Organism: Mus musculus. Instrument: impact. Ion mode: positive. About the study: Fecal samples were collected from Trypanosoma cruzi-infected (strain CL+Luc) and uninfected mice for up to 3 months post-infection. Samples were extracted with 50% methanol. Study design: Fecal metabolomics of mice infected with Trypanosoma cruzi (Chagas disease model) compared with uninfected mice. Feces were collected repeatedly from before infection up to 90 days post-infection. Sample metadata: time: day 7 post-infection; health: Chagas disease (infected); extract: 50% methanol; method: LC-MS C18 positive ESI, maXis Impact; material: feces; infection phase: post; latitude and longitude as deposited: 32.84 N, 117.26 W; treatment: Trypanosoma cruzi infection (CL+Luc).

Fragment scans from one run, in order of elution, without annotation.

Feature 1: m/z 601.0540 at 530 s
99.0833 4
103.0415 4
115.0797 5
117.0947 15
133.0898 5
175.1368 8
177.1171 4
233.1791 5
255.1627 4
313.2026 8
331.2120 5
363.1629 7
371.2349 5
389.2528 12
421.2047 5
447.2930 15
479.2458 4
483.2917 4
505.3387 7
512.2986 4
537.2883 4
545.3692 4
563.3804 6
570.8598 5
581.3773 4
581.7094 5
595.3328 4
601.0537 100

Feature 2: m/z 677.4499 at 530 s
87.0467 8
89.0623 6
99.0848 7
115.0796 8
117.0943 18
133.0907 11
157.1267 12
175.1367 9
177.1163 8
233.1791 8
255.1595 6
389.2573 11
447.2960 11
505.3356 10
563.3786 6
615.0881 8
615.4190 7
619.4111 6
641.4426 25
641.9355 14
642.4363 7
655.4238 6
674.1075 69
674.4440 94
674.7787 55
675.1119 27
675.4459 14
677.4501 100

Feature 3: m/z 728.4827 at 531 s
87.0489 2
99.0845 3
115.0793 2
117.0579 2
117.0952 6
133.0883 2
157.1071 2
157.1256 2
175.1365 4
186.1265 3
233.1783 4
306.2828 5
331.2130 2
371.2439 2
389.2167 2
389.2522 3
447.2668 3
447.2922 3
505.3369 3
563.3373 2
563.3724 3
621.4089 3
679.4265 3
680.4349 2
699.4827 3
703.4586 2
703.7927 2
728.4833 100

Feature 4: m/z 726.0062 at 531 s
115.0796 44
117.0589 41
117.0961 100
157.1076 30
157.1262 27
175.0992 24
175.1364 86
186.1265 35
233.1781 51
306.2824 46
389.2508 49
447.2570 44
447.2967 70
505.3251 30
563.3454 45
621.3822 26
621.4080 25
664.1146 27
679.4380 28
699.4908 35
699.9813 28
703.7853 29
722.4934 65
722.7889 52
722.9982 27
723.1351 38
723.4827 29
723.8007 24

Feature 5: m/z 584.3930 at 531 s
87.0477 8
103.0432 6
115.0805 6
117.0949 22
133.0906 10
157.1064 9
175.1358 11
299.1449 10
313.2022 9
319.1403 7
331.2112 11
349.1875 6
371.2395 10
377.1771 11
389.2508 20
390.2556 11
432.2607 11
435.2209 9
447.2947 17
448.2938 9
493.2614 6
505.3374 9
581.0394 7
581.3812 80
581.7211 100
582.0530 50
582.3716 65
582.8697 28

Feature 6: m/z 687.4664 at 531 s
87.0476 28
89.0625 25
99.0831 49
115.0792 37
117.0948 100
133.0899 86
157.1262 36
175.1361 87
177.1158 47
233.1789 33
389.2562 34
417.2726 29
447.2942 54
463.2893 29
491.3225 32
505.3350 49
521.3303 26
579.3722 27
621.4142 29
629.4248 81
629.7604 80
630.0970 57
681.4377 32
683.4265 29
684.1129 47
684.4366 58
685.2200 46
685.4577 42

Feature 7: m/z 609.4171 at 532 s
87.0490 38
89.0645 28
99.0842 37
115.0781 24
117.0956 100
133.0898 31
157.1065 30
175.1366 59
177.1154 25
313.1998 34
331.2116 42
371.2408 27
382.2298 22
389.2559 64
390.2534 28
393.2169 59
411.2517 22
429.2843 34
447.2939 88
451.2515 28
469.2896 35
498.3099 30
505.3338 72
509.2961 37
563.3828 51
567.3350 44
606.0571 79
606.3940 61

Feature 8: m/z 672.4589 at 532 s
87.0480 3
89.0634 3
99.0838 4
115.0779 4
117.0946 11
133.0898 5
157.1276 6
175.1361 9
177.1146 5
233.1801 5
389.2501 4
505.3312 4
614.7480 6
615.0800 6
615.4155 4
641.4321 3
669.0997 5
669.4418 20
669.7727 11
669.9534 15
670.1054 6
670.4578 100

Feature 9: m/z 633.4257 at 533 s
87.0477 16
89.0630 16
99.0838 20
103.0424 19
117.0950 57
133.0887 19
157.1268 20
175.1374 32
389.2520 32
396.1321 12
419.2637 13
439.2735 14
447.2932 24
468.3036 14
505.3001 13
505.3401 26
563.3813 16
609.3633 13
610.7337 19
611.0643 12
611.3996 13
621.4225 13
630.0708 42
630.4030 100
630.7436 41
631.0676 25
631.3964 24
631.7185 18

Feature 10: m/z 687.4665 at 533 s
87.0493 22
89.0633 20
99.0828 24
115.0792 29
117.0948 100
133.0892 43
157.1255 61
175.1379 73
177.1167 35
313.2033 24
331.2101 29
389.2549 43
429.2840 30
447.2944 54
505.3362 33
563.3778 35
607.4004 21
627.3558 21
629.4251 82
629.7581 89
630.0906 57
683.4211 27
683.7802 27
684.1034 34
684.4295 43
684.9704 29
685.4465 43
685.7266 28

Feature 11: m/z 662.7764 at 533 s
87.0480 4
99.0849 5
117.0943 15
133.0899 5
157.1074 6
157.1239 5
175.1351 11
233.1779 4
255.1607 3
313.2018 7
331.2118 5
389.2547 10
447.2932 12
505.3402 9
563.3800 6
604.7379 4
621.4197 5
640.4106 4
659.0779 3
659.4326 60
659.6992 7
659.7689 100
660.1038 53
660.4376 33
660.7654 11
661.1030 3

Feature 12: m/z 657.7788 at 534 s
81.0358 18
87.0475 20
89.0634 34
99.0858 31
103.0426 24
115.0786 42
117.0945 100
133.0887 34
157.1264 26
175.1360 49
177.1174 27
233.1806 20
371.2434 19
377.2128 19
389.2519 38
419.2638 17
447.2964 44
505.3337 44
563.3838 26
565.3629 16
600.0673 25
621.4146 19
639.3944 18
654.4263 22
654.7597 77
655.0923 62
655.4290 66
655.7697 17

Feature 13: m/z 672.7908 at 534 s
89.0637 6
99.0839 8
103.0454 4
115.0792 5
117.0948 13
133.0889 14
144.0806 5
157.1128 4
157.1216 5
175.1365 9
177.1152 8
233.1790 7
313.2023 4
371.2403 4
389.2538 10
447.2940 6
477.2940 4
505.3328 6
607.4009 4
614.7442 6
615.0792 10
621.4158 5
669.1026 4
669.4428 12
669.7612 10
669.9513 11
670.4581 100
670.9589 72

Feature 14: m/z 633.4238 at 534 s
99.0844 25
103.0438 24
115.0801 30
117.0956 77
133.0886 30
157.1270 25
175.1356 63
186.1282 17
233.1776 22
331.2091 23
389.2493 36
396.1308 23
407.1852 26
447.2908 56
476.2887 22
481.2690 16
505.3386 39
563.3796 25
579.3735 17
610.7340 22
611.0690 17
621.4184 37
630.0753 99
630.4101 100
630.7427 71
631.0758 56
631.4114 51
633.4229 18

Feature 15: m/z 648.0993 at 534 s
87.0461 6
99.0845 5
115.0781 8
117.0952 18
133.0907 9
157.1261 8
175.1367 15
197.1174 6
233.1784 7
331.2117 6
389.2531 10
390.2560 5
447.2926 11
451.2163 6
498.3008 4
505.3361 9
563.3776 7
590.4023 9
590.7396 5
621.4181 7
625.3446 10
625.7483 5
644.4136 5
644.7562 77
645.0914 100
645.4254 60
645.7610 27
646.0880 10

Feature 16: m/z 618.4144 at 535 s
87.0482 30
89.0628 16
99.0855 13
103.0427 22
115.0809 18
117.0952 26
131.0742 12
133.0904 14
157.1249 22
175.1355 24
313.2038 17
331.2115 23
375.2306 11
389.2520 27
447.2963 27
483.2883 12
505.3425 20
535.3438 11
537.2954 11
563.3710 17
595.3239 11
596.3866 17
607.3785 13
615.0532 19
615.3937 100
615.7283 63
616.0695 35
616.4020 21

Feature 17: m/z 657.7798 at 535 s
81.0357 21
87.0500 28
89.0638 28
99.0850 44
115.0789 49
117.0952 100
133.0902 54
157.1264 36
166.0933 22
175.1384 61
177.1173 25
233.1789 48
313.2023 31
331.2127 27
371.2462 30
389.2536 50
447.2960 57
463.2906 25
491.3044 30
505.3340 36
563.3680 28
600.4058 29
621.4202 38
637.4064 20
651.4332 22
654.7574 64
655.0963 51
655.4208 39

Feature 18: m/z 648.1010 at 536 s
87.0483 4
89.0650 4
99.0849 5
103.0423 4
117.0942 15
133.0907 6
175.1368 11
233.1761 4
313.2008 3
331.2124 4
371.2403 3
389.2549 9
447.2937 9
469.2776 4
505.3348 8
506.3377 3
556.3318 4
563.3796 5
590.0676 6
590.4083 6
590.7424 5
644.4145 5
644.7568 62
645.0920 100
645.4264 48
645.7615 27
646.0989 9
646.4291 5

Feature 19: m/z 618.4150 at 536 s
87.0489 21
89.0644 15
99.0848 16
115.0797 15
117.0957 50
157.1077 15
175.1364 73
186.1272 18
233.1795 28
313.2013 27
331.2117 35
363.1656 24
371.2396 21
389.2534 55
447.2914 43
448.3014 15
454.2704 22
483.2932 16
505.3346 41
537.2874 21
563.3762 24
595.3478 15
615.0513 20
615.3978 87
615.7355 100
616.0660 65
616.4045 22
616.7383 16

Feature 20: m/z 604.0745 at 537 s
87.0487 24
99.0848 30
103.0427 26
115.0793 25
117.0949 100
133.0892 38
157.1265 26
175.1373 58
186.1260 18
233.1804 30
313.1999 31
319.1400 20
331.2100 26
371.2342 24
374.2220 20
377.1807 33
389.2537 83
432.2571 19
447.2951 49
461.2778 18
493.2677 24
505.3369 42
519.3233 23
551.3118 19
581.7223 18
600.7196 63
601.0583 80
601.3879 40

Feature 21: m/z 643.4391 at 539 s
89.0636 30
99.0842 36
103.0441 21
115.0795 30
117.0953 100
133.0906 41
157.1259 38
175.1378 68
177.1150 26
233.1790 24
313.2007 24
331.2108 30
371.2439 19
389.2538 81
447.2941 80
448.3012 22
462.2826 24
491.3084 27
505.3336 54
520.3286 21
553.3188 27
563.3755 41
607.3937 21
611.3659 47
621.4186 26
640.0793 29
640.4197 39
641.4302 22

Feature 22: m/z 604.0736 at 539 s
87.0477 26
89.0642 14
117.0939 56
157.1080 29
175.1359 36
233.1786 16
313.2029 19
319.1418 21
331.2103 29
371.2408 20
377.1777 14
377.2083 14
389.2514 59
403.2323 20
429.2881 15
435.2319 20
447.2906 46
448.2997 23
461.2806 33
505.3344 32
506.3389 14
548.3431 16
563.3774 28
586.0556 14
600.7264 90
601.0629 100
601.3994 69
601.7328 24

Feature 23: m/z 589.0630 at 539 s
87.0495 37
103.0415 25
115.0782 29
117.0947 86
147.0708 23
175.1376 52
299.1420 74
300.1468 23
301.1574 61
313.2015 46
314.2048 30
331.2104 33
333.1527 38
352.2037 23
389.2539 74
429.2858 22
445.2782 29
447.2940 100
449.2388 23
468.2836 31
505.3346 56
563.3548 31
565.3409 26
585.7097 25
586.0426 67
586.3806 81
586.7151 53
587.0417 43

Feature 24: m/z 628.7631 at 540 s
87.0473 31
89.0640 29
99.0837 27
115.0781 30
117.0955 100
133.0899 31
157.1259 29
175.1376 42
223.0680 31
225.0469 24
299.0634 40
313.2003 32
331.2113 26
355.0717 67
356.0733 24
371.2415 25
389.2521 74
393.2118 40
447.2915 75
505.3359 70
506.3427 24
509.2948 23
563.3824 38
567.3334 25
621.4172 46
625.4024 51
625.7433 34
626.4102 27

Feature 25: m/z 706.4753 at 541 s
99.0849 22
108.0908 14
115.0789 27
117.0949 49
133.0887 40
151.0898 16
157.1258 25
166.0931 16
175.1358 39
177.1166 28
233.1798 22
313.1997 13
403.2455 13
447.2908 20
505.3360 19
565.3607 16
579.3678 13
648.7679 21
649.1020 16
653.4215 14
670.4541 26
670.9659 14
699.1002 15
703.1134 22
703.4526 36
703.7919 32
704.1242 19
706.4689 100

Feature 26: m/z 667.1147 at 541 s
87.0480 22
89.0630 26
99.0845 24
103.0422 30
115.0797 24
117.0955 59
133.0901 36
157.1253 22
175.1356 45
177.1138 20
233.1755 28
371.2433 21
419.2611 18
447.2915 29
463.2881 19
505.3297 20
605.0721 28
605.4050 20
621.4169 22
644.7595 57
645.0895 27
645.4230 19
663.7517 22
664.0925 70
664.4328 100
664.7704 30
665.0932 33
665.4160 26

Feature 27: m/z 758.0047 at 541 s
99.0852 6
115.0787 5
117.0951 14
157.1065 5
157.1257 6
175.1359 14
186.1277 6
233.1762 9
313.2025 5
331.2112 5
380.2493 4
389.2166 5
389.2524 8
409.2731 5
438.2903 7
447.2938 10
467.3108 5
496.3333 4
505.3343 8
554.3742 4
563.3412 5
563.3764 7
621.4190 7
679.4496 6
737.4838 7
754.4795 3
756.4865 4
758.0038 100

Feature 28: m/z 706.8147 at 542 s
87.0482 40
89.0638 27
99.0829 46
115.0791 49
117.0943 100
133.0893 83
144.0815 43
157.1254 40
175.1357 65
177.1159 49
233.1783 35
391.2333 24
447.2873 37
463.2864 27
505.3291 31
563.3719 24
648.7660 56
649.0985 66
649.4364 30
670.4597 45
670.9580 32
695.4536 31
699.1014 24
699.4288 27
703.1178 23
703.4627 42
703.7862 46
704.1238 26

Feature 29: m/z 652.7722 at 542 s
87.0464 17
89.0639 18
99.0842 28
103.0434 41
115.0798 43
117.0951 78
133.0888 34
157.1263 29
175.1370 69
177.1172 20
233.1776 34
389.2526 45
447.2581 17
447.2946 40
490.3099 20
505.3333 33
551.3011 16
563.3720 20
621.4106 26
630.0864 25
630.4103 29
630.7593 28
649.4161 67
649.7513 100
650.0866 54
650.4236 49
650.7435 17
651.0769 16

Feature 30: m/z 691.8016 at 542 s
87.0474 30
89.0644 37
99.0841 42
115.0793 49
117.0947 100
133.0896 60
157.1261 40
166.0950 20
175.1357 59
177.1142 40
233.1818 27
331.2110 23
389.2498 34
447.2952 44
505.3349 35
563.3785 28
621.4138 33
634.0920 32
634.4279 29
634.7599 24
637.4092 23
679.4626 21
684.4268 21
688.1102 25
688.4406 50
688.7791 99
689.1174 55
689.4500 60
